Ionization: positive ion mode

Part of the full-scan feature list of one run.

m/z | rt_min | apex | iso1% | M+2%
732.705 | 16.46 | 3.3e1 | - | -
722.737 | 16.46 | 2.3e1 | - | -
115.086 | 16.46 | 1.7e1 | - | -
537.501 | 16.46 | 3.9e1 | - | -
684.617 | 16.46 | 3.1e1 | - | -
699.632 | 16.46 | 2.8e1 | - | -
746.714 | 16.46 | 2.8e1 | - | -
487.355 | 16.46 | 2.0e1 | - | -
534.490 | 16.47 | 5.7e1 | - | -
565.533 | 16.47 | 5.0e1 | - | -
496.474 | 16.47 | 4.1e1 | - | -
714.671 | 16.47 | 2.6e1 | - | -
635.610 | 16.48 | 6.0e1 | - | -
690.660 | 16.48 | 5.1e1 | - | -
659.619 | 16.48 | 4.6e1 | - | -
680.673 | 16.48 | 4.4e1 | - | -
539.515 | 16.48 | 4.1e1 | - | -
657.599 | 16.48 | 3.0e1 | - | -
480.441 | 16.48 | 2.3e1 | - | -
447.889 | 16.48 | 1.5e1 | - | -
874.739 | 16.48 | 9.5e0 | - | -
672.625 | 16.49 | 5.2e1 | - | -
708.695 | 16.49 | 3.7e1 | - | -
115.082 | 16.49 | 2.3e1 | - | -
745.708 | 16.49 | 2.3e1 | - | -
485.341 | 16.49 | 2.2e1 | - | -
651.637 | 16.50 | 5.4e1 | - | -
577.537 | 16.50 | 5.3e1 | - | -
749.529 | 16.50 | 3.8e1 | - | -
573.500 | 16.50 | 2.8e1 | - | -
697.623 | 16.50 | 2.4e1 | - | -
136.017 | 16.50 | 1.7e1 | - | -
413.267 | 16.51 | 4.5e1 | - | -
643.584 | 16.51 | 3.6e1 | - | -
397.316 | 16.52 | 6.4e1 | - | -
593.569 | 16.52 | 6.2e1 | - | -
611.615 | 16.52 | 3.5e1 | - | -
715.653 | 16.52 | 2.8e1 | - | -
509.476 | 16.52 | 2.4e1 | - | -
617.563 | 16.52 | 6.1e1 | - | -
498.887 | 16.52 | 4.2e1 | - | -
555.541 | 16.52 | 4.1e1 | - | -
726.675 | 16.52 | 2.9e1 | - | -
547.474 | 16.52 | 2.6e1 | - | -
484.477 | 16.52 | 2.4e1 | - | -
313.232 | 16.52 | 1.8e1 | - | -
540.535 | 16.53 | 6.0e1 | - | -
591.549 | 16.53 | 5.8e1 | - | -
589.534 | 16.53 | 5.1e1 | - | -
684.629 | 16.53 | 3.9e1 | - | -
511.490 | 16.53 | 3.1e1 | - | -
492.452 | 16.53 | 2.9e1 | - | -
105.954 | 16.53 | 1.1e1 | - | -
633.581 | 16.54 | 5.3e1 | - | -
500.504 | 16.54 | 3.1e1 | - | -
701.669 | 16.54 | 2.6e1 | - | -
730.722 | 16.54 | 2.2e1 | - | -
678.664 | 16.55 | 6.2e1 | - | -
544.476 | 16.55 | 2.9e1 | - | -
229.127 | 16.55 | 1.0e1 | - | -
645.593 | 16.56 | 5.0e1 | - | -
558.491 | 16.56 | 3.4e1 | - | -
691.672 | 16.56 | 3.1e1 | - | -
717.657 | 16.56 | 2.2e1 | - | -
421.320 | 16.56 | 1.9e1 | - | -
512.509 | 16.57 | 5.5e1 | 43 | -
549.510 | 16.57 | 4.0e1 | - | -
669.594 | 16.57 | 3.1e1 | - | -
457.324 | 16.57 | 1.9e1 | - | -
658.609 | 16.57 | 6.7e1 | - | -
265.960 | 16.57 | 6.4e1 | - | -
546.484 | 16.57 | 4.4e1 | - | -
698.630 | 16.57 | 2.7e1 | - | -
503.418 | 16.57 | 1.4e1 | - | -
102.092 | 16.57 | 1.4e1 | - | -
526.518 | 16.58 | 5.7e1 | - | -
631.589 | 16.58 | 4.6e1 | - | -
601.525 | 16.58 | 3.9e1 | - | -
673.880 | 16.58 | 1.8e1 | - | -
567.560 | 16.59 | 5.4e1 | - | -
583.578 | 16.59 | 5.1e1 | - | -
561.501 | 16.59 | 3.6e1 | - | -
905.750 | 16.59 | 2.4e1 | - | -
326.872 | 16.59 | 2.1e1 | - | -
517.413 | 16.59 | 1.7e1 | - | -
635.617 | 16.60 | 6.6e1 | - | -
146.976 | 16.60 | 5.1e1 | - | -
690.654 | 16.60 | 4.9e1 | - | -
518.461 | 16.60 | 3.1e1 | - | -
143.064 | 16.60 | 2.8e1 | - | -
699.632 | 16.60 | 2.6e1 | - | -
838.828 | 16.60 | 2.4e1 | - | -
449.368 | 16.60 | 1.2e1 | - | -
663.629 | 16.61 | 4.5e1 | - | -
615.531 | 16.61 | 4.1e1 | - | -
487.371 | 16.61 | 2.7e1 | - | -
421.331 | 16.61 | 2.5e1 | - | -
399.295 | 16.61 | 2.4e1 | - | -
585.509 | 16.61 | 2.3e1 | - | -
593.565 | 16.62 | 6.7e1 | - | -
